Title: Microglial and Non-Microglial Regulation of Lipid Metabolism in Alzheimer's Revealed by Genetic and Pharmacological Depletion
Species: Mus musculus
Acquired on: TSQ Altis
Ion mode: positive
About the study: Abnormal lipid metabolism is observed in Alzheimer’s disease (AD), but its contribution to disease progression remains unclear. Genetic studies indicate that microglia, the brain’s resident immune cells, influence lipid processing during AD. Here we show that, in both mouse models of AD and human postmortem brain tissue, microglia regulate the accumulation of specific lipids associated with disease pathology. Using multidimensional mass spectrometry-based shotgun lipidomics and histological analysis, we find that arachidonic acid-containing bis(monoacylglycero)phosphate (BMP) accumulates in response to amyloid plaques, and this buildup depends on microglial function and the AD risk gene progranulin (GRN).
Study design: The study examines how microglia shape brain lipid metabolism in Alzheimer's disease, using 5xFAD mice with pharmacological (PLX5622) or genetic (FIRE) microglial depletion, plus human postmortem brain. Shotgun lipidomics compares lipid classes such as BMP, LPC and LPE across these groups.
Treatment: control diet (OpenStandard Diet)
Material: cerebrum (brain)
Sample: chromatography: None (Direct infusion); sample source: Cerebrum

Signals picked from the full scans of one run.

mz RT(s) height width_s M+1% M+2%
993.6 309 4.6e4 20 - -
613.2 310 7.9e4 269 - -
638.1 310 7.2e4 257 - -
922.9 310 7.1e4 14 - -
904.0 310 6.8e4 7 82 -
900.6 310 6.7e4 15 - -
879.3 310 5.9e4 14 - -
918.9 310 4.8e4 2 - -
933.7 311 7.7e4 18 - -
640.6 311 7.7e4 14 - -
912.6 311 6.9e4 8 - -
996.0 311 6.7e4 8 70 -
881.9 311 6.1e4 11 - -
969.7 311 6.0e4 11 - -
636.0 311 5.8e4 272 - -
863.5 311 5.5e4 12 - -
702.2 311 5.1e4 4 - -
662.2 312 7.8e4 9 - -
860.6 312 6.9e4 14 - -
921.6 312 5.8e4 6 - -
873.9 312 5.2e4 4 - -
877.8 312 4.1e4 6 - -
987.0 313 7.6e4 9 81 -
903.3 313 7.4e4 9 - -
662.9 313 7.3e4 257 - -
996.5 313 7.0e4 10 - -
668.2 313 5.9e4 4 - -
964.1 313 4.6e4 4 - -
995.0 313 7.3e4 10 - -
950.3 313 7.0e4 7 - -
925.0 313 6.9e4 258 - -
975.9 313 6.7e4 11 - -
677.4 313 5.4e4 6 - -
998.5 313 5.0e4 8 92 -
639.1 314 8.0e4 6 - -
844.2 314 7.4e4 14 - -
715.3 314 7.1e4 11 - -
908.8 314 7.0e4 8 - -
892.3 314 6.4e4 6 - -
994.5 314 6.2e4 10 - -
875.5 314 5.6e4 11 - -
666.5 314 5.5e4 259 - -
910.8 314 4.7e4 10 - -
979.7 314 4.5e4 15 - -
855.2 315 7.9e4 18 - -
893.5 315 7.5e4 10 - -
895.5 315 6.9e4 6 - -
973.4 315 6.0e4 12 - -
891.3 315 6.0e4 13 - -
664.9 315 5.6e4 5 - -
904.8 315 5.5e4 14 - -
980.3 315 5.3e4 13 - -
670.8 315 4.8e4 9 - -
645.0 315 4.7e4 10 - -
700.1 316 7.0e4 6 - -
656.9 316 5.9e4 5 - -
930.9 316 5.6e4 9 - -
632.8 316 5.5e4 13 - -
963.7 316 4.9e4 6 - -
985.7 316 4.8e4 10 - -
926.9 316 4.4e4 14 - -
880.1 316 3.9e4 7 - -
999.6 316 1.5e4 5 - -
686.4 317 7.5e4 7 - -
634.7 317 6.4e4 8 - -
940.1 317 6.3e4 8 - -
711.8 317 6.0e4 6 - -
845.0 317 5.7e4 10 - -
997.9 317 5.6e4 10 - -
924.7 317 5.6e4 16 - -
874.5 317 5.2e4 17 - -
971.7 317 4.7e4 24 - -
908.6 317 4.3e4 15 - -
854.2 317 7.8e4 10 - -
622.4 317 7.7e4 6 - -
610.9 317 7.5e4 14 - -
976.6 317 7.3e4 5 - -
867.8 317 6.8e4 3 - -
881.3 317 6.3e4 9 - -
634.1 317 6.1e4 7 - -
932.2 317 5.5e4 7 - -
958.5 317 4.9e4 12 - -
866.9 317 4.9e4 8 - -
600.8 317 4.6e4 9 - -
894.3 317 4.6e4 6 - -
989.3 318 7.7e4 6 - -
655.2 318 6.9e4 6 - -
853.4 318 6.0e4 14 - -
701.9 318 5.9e4 10 - -
873.5 318 5.8e4 28 - -
884.2 318 5.6e4 15 - -
954.6 318 4.7e4 11 - -
626.8 319 7.2e4 6 - -
961.5 319 6.7e4 12 - -
668.6 319 6.5e4 6 - -
613.6 319 6.2e4 15 - -
862.5 319 5.7e4 9 - -
686.7 319 5.4e4 13 - -
915.1 319 5.0e4 16 - -
897.9 319 4.8e4 17 - -
967.8 319 4.1e4 8 - -
971.1 319 2.4e4 9 - -
733.1 320 6.9e4 11 - -
618.9 320 6.3e4 4 - -
929.2 320 5.7e4 9 - -
978.1 320 5.5e4 15 - -
677.1 321 7.0e4 13 - -
875.8 321 6.8e4 6 - -
992.0 321 5.8e4 6 92 -
697.0 321 5.8e4 6 - -
945.3 321 3.1e4 3 - -
659.1 321 6.9e4 5 - -
914.1 321 6.1e4 9 - -
821.9 321 5.4e4 8 - -
912.7 321 4.9e4 20 - -
611.8 321 4.7e4 16 - -
616.7 321 4.2e4 10 - -
981.7 321 3.2e4 5 - -
970.7 322 7.5e4 3 - -
604.6 322 6.7e4 12 - -
927.4 322 6.6e4 9 - -
928.5 322 6.4e4 13 - -
713.0 322 6.1e4 5 - -
868.2 322 4.6e4 8 - -
617.5 322 4.6e4 6 - -
979.3 322 4.2e4 8 - -
941.2 322 3.4e4 4 - -
918.1 322 2.7e4 7 - -
888.4 323 6.8e4 8 - -
627.2 323 6.5e4 6 - -
609.8 323 6.4e4 6 - -
831.4 323 5.3e4 4 - -
991.2 323 4.4e4 16 - -
947.2 323 4.0e4 9 - -
921.7 323 3.9e4 9 - -
608.4 323 3.8e4 9 - -
846.1 323 3.3e4 8 - -
609.0 324 8.1e4 10 - -
638.5 324 7.7e4 10 - -
832.2 324 7.1e4 6 - -
708.6 324 7.0e4 9 - -
612.8 324 5.5e4 12 - -
622.9 324 4.9e4 7 - -
607.8 324 4.5e4 11 - -
968.6 324 3.4e4 8 - -
809.4 325 6.9e4 7 - -
707.7 325 6.5e4 15 - -
640.3 325 5.5e4 10 - -
650.6 325 5.5e4 14 - -
727.2 325 5.2e4 10 - -
864.8 325 5.2e4 6 - -
620.2 325 4.9e4 6 - -
974.2 325 4.4e4 9 - -
885.5 325 7.1e4 6 - -
916.4 325 4.9e4 10 - -
941.7 325 4.9e4 4 - -
626.3 325 4.6e4 8 - -
877.3 325 4.1e4 10 - -
981.3 325 3.1e4 4 - -
785.1 326 7.7e4 5 - -
678.7 326 5.7e4 7 - -
867.4 326 5.7e4 8 - -
801.8 326 5.5e4 8 - -
705.8 326 5.2e4 10 - -
919.9 326 4.2e4 10 83 -
905.2 326 4.1e4 10 - -
960.1 326 3.8e4 17 - -
744.6 327 6.1e4 9 - -
697.5 327 6.0e4 23 - -
827.9 327 6.0e4 10 - -
712.8 327 4.9e4 9 - -
943.7 327 4.8e4 18 78 -
684.8 327 4.1e4 3 - -
896.7 327 4.1e4 16 - -
890.8 327 3.9e4 11 - -
677.5 327 3.7e4 6 - -
755.5 328 8.1e4 9 - -
880.0 328 4.3e4 6 - -
958.4 328 3.8e4 4 - -
857.9 329 6.0e4 19 - -
900.9 329 5.1e4 12 - -
842.1 329 4.5e4 4 - -
873.8 329 4.5e4 10 - -
988.4 329 4.2e4 11 92 -
699.8 329 3.9e4 3 - -
860.0 329 3.7e4 7 - -
980.0 329 2.6e4 26 - -
636.3 329 7.5e4 4 - -
831.7 329 6.6e4 7 - -
606.0 329 5.6e4 9 - -
963.2 329 4.9e4 13 74 -
978.7 329 4.7e4 7 - -
875.7 329 4.7e4 9 - -
925.8 329 4.1e4 10 - -
864.1 329 3.9e4 4 - -
652.5 329 3.0e4 5 - -
970.1 330 7.6e4 6 - -
619.7 330 6.3e4 10 - -
972.0 330 5.5e4 10 - -
973.5 330 5.1e4 7 - -
891.3 330 4.6e4 6 76 -
872.5 330 4.3e4 16 - -
952.6 330 3.0e4 9 - -
804.9 331 7.9e4 7 - -
948.8 331 7.4e4 3 - -
655.1 331 6.1e4 4 - -
683.3 331 5.9e4 13 - -
981.9 331 5.5e4 5 - -
660.1 331 4.9e4 14 - -
859.3 331 4.6e4 8 - -
885.8 331 4.5e4 7 - -
947.8 331 4.5e4 10 - -
883.7 331 4.4e4 5 - -
635.4 331 4.4e4 18 - -
880.9 331 4.4e4 10 - -
895.2 331 4.0e4 10 - -
720.6 332 5.6e4 3 - -
656.0 332 5.4e4 3 - -
826.0 332 5.3e4 11 - -
887.8 332 2.8e4 6 - -
624.9 333 6.1e4 5 - -
659.1 333 6.0e4 9 - -
988.1 333 2.9e4 5 - -
867.8 333 6.8e4 6 - -
673.6 333 5.5e4 9 - -
906.2 333 3.4e4 23 - -
615.9 334 6.5e4 5 - -
730.9 334 5.8e4 13 - -
615.1 334 5.0e4 6 - -
888.4 334 4.5e4 12 - -
966.8 334 3.9e4 27 - -
993.6 334 3.4e4 14 - -
944.2 334 3.1e4 12 - -
725.8 334 1.9e4 6 - -
824.4 335 6.2e4 8 64 -
827.4 335 6.1e4 10 - -
652.2 335 5.2e4 3 - -
759.2 335 5.1e4 6 - -
717.7 335 4.7e4 4 - -
945.7 335 4.7e4 6 - -
826.5 335 4.7e4 3 - -
645.8 335 3.4e4 9 - -
663.8 335 3.2e4 8 - -
671.9 336 7.5e4 4 - -
911.4 336 5.5e4 25 - -
935.0 336 4.8e4 10 - -
934.0 336 4.5e4 9 - -
931.2 336 3.3e4 19 - -
997.4 336 2.9e4 10 - -
692.2 337 6.9e4 7 - -
901.7 337 6.1e4 14 - -
690.4 337 5.8e4 8 - -
661.9 337 4.9e4 8 - -
831.3 337 4.7e4 8 - -
683.9 337 4.2e4 8 - -
908.1 337 4.0e4 6 - -
975.5 337 3.6e4 8 - -
924.2 337 3.6e4 6 - -
880.4 337 3.1e4 6 - -
995.7 337 2.9e4 20 - -
969.2 337 2.0e4 10 - -
962.3 337 4.2e4 5 - -
950.9 337 3.4e4 11 - -
885.1 337 3.3e4 20 - -
672.3 338 7.9e4 14 - -
915.6 338 6.2e4 10 71 -
755.9 338 4.9e4 6 - -
991.6 338 4.3e4 11 - -
606.4 338 3.9e4 5 - -
641.3 338 3.9e4 6 - -
689.5 339 5.2e4 7 - -
852.3 339 5.0e4 8 - -
691.3 339 4.9e4 11 - -
878.0 339 4.5e4 18 - -
602.5 339 4.0e4 18 - -
927.9 339 3.6e4 10 - -
871.0 339 3.5e4 9 - -
629.9 339 3.4e4 6 - -
968.6 339 2.9e4 16 - -
948.3 339 2.7e4 6 - -
982.3 339 2.6e4 6 - -
622.8 340 6.8e4 8 - -
960.8 340 5.8e4 10 - -
611.0 340 5.2e4 3 - -
930.0 340 5.0e4 5 - -
634.0 340 4.9e4 11 - -
727.6 340 4.4e4 7 - -
910.9 340 4.3e4 9 - -
625.7 340 4.3e4 18 - -
959.8 340 4.2e4 9 - -
608.0 340 4.1e4 8 - -
941.7 340 3.6e4 11 - -
938.0 340 3.1e4 21 - -
967.7 340 2.8e4 12 - -
650.3 341 6.7e4 6 - -
745.0 341 6.5e4 5 - -
637.0 341 5.7e4 3 - -
688.7 341 5.6e4 5 - -
938.5 341 5.2e4 8 - -
624.5 341 4.8e4 8 - -
628.4 341 4.7e4 8 - -
600.4 341 4.7e4 6 - -
706.8 341 4.3e4 9 - -
720.9 341 4.1e4 4 - -
614.0 341 3.7e4 7 - -
990.8 341 2.9e4 7 - -
667.1 341 7.2e4 14 - -
655.1 341 6.4e4 6 - -
749.7 341 5.7e4 8 - -
923.2 341 5.3e4 6 88 -
911.8 341 5.2e4 10 - -
870.1 341 5.2e4 12 - -
883.5 341 5.2e4 11 77 -
757.1 341 4.9e4 6 - -
914.3 341 4.9e4 5 - -
634.5 341 3.9e4 5 - -
620.1 341 3.7e4 10 - -
923.6 341 3.2e4 19 - -
951.7 341 3.0e4 4 - -
969.6 341 2.6e4 9 - -
748.0 342 8.0e4 7 - -
714.4 342 7.5e4 5 - -
654.1 342 6.0e4 11 - -
716.8 342 5.7e4 6 - -
891.8 342 5.5e4 14 78 -
866.8 342 4.7e4 7 - -
733.3 342 4.6e4 6 - -
664.8 342 4.5e4 12 - -
912.4 342 4.3e4 13 - -
871.6 342 3.6e4 10 - -
631.1 342 3.6e4 6 - -
889.0 342 3.2e4 12 - -
626.9 342 3.2e4 8 - -
921.4 342 3.1e4 9 - -
933.5 342 2.9e4 13 - -
880.1 342 2.8e4 8 - -
631.5 343 6.9e4 12 - -
731.7 343 6.5e4 6 - -
630.4 343 4.3e4 3 - -
638.0 344 7.9e4 5 - -
974.7 344 7.3e4 5 - -
684.8 344 5.8e4 11 - -
709.3 344 5.1e4 11 - -
601.3 344 5.1e4 13 - -
851.6 344 5.0e4 7 - -
664.3 344 4.8e4 10 - -
604.1 344 4.6e4 10 - -
677.7 344 4.6e4 15 - -
657.1 344 3.5e4 8 - -
997.6 344 2.9e4 10 - -
947.8 344 2.7e4 7 - -
917.9 344 2.7e4 29 - -
833.0 345 7.7e4 6 - -
725.9 345 5.8e4 13 - -
981.0 345 5.5e4 9 - -
860.1 345 5.0e4 11 - -
856.9 345 4.9e4 10 - -
606.9 345 4.7e4 7 - -
887.5 345 4.5e4 8 - -
984.2 345 4.3e4 6 - -
610.4 345 3.8e4 12 - -
916.5 345 3.7e4 7 - -
872.4 345 3.6e4 22 - -
919.4 345 3.6e4 9 - -
890.9 345 3.5e4 5 - -
646.1 345 3.3e4 6 - -
997.0 345 3.1e4 8 - -
612.1 345 3.1e4 18 - -
865.0 345 3.0e4 7 - -
678.3 345 8.0e4 5 - -
750.8 345 6.7e4 6 - -
612.5 345 6.0e4 8 - -
718.5 345 4.0e4 6 - -
703.3 345 3.8e4 10 - -
902.7 345 3.7e4 14 - -
959.7 345 3.1e4 6 - -
991.1 345 2.4e4 18 - -
674.2 346 7.4e4 31 - -
759.9 346 7.1e4 7 - -
859.2 346 5.1e4 12 - -
839.8 346 5.1e4 6 - -
870.3 346 4.5e4 4 - -
946.2 346 4.0e4 6 - -
623.9 346 3.9e4 12 - -
920.2 346 3.5e4 9 - -
948.6 346 3.3e4 25 - -
986.9 346 3.2e4 10 - -
984.6 347 7.2e4 6 - -
737.0 347 6.4e4 15 - -
732.5 347 5.7e4 4 - -
941.1 347 4.6e4 3 - -
930.9 347 4.4e4 6 - -
665.2 347 3.7e4 9 - -
644.5 347 3.6e4 8 - -
962.3 347 2.7e4 6 - -
966.1 348 7.3e4 7 - -
965.0 348 5.0e4 5 - -
855.3 348 5.0e4 7 - -
886.0 348 3.2e4 3 - -
999.5 348 2.5e4 5 - -
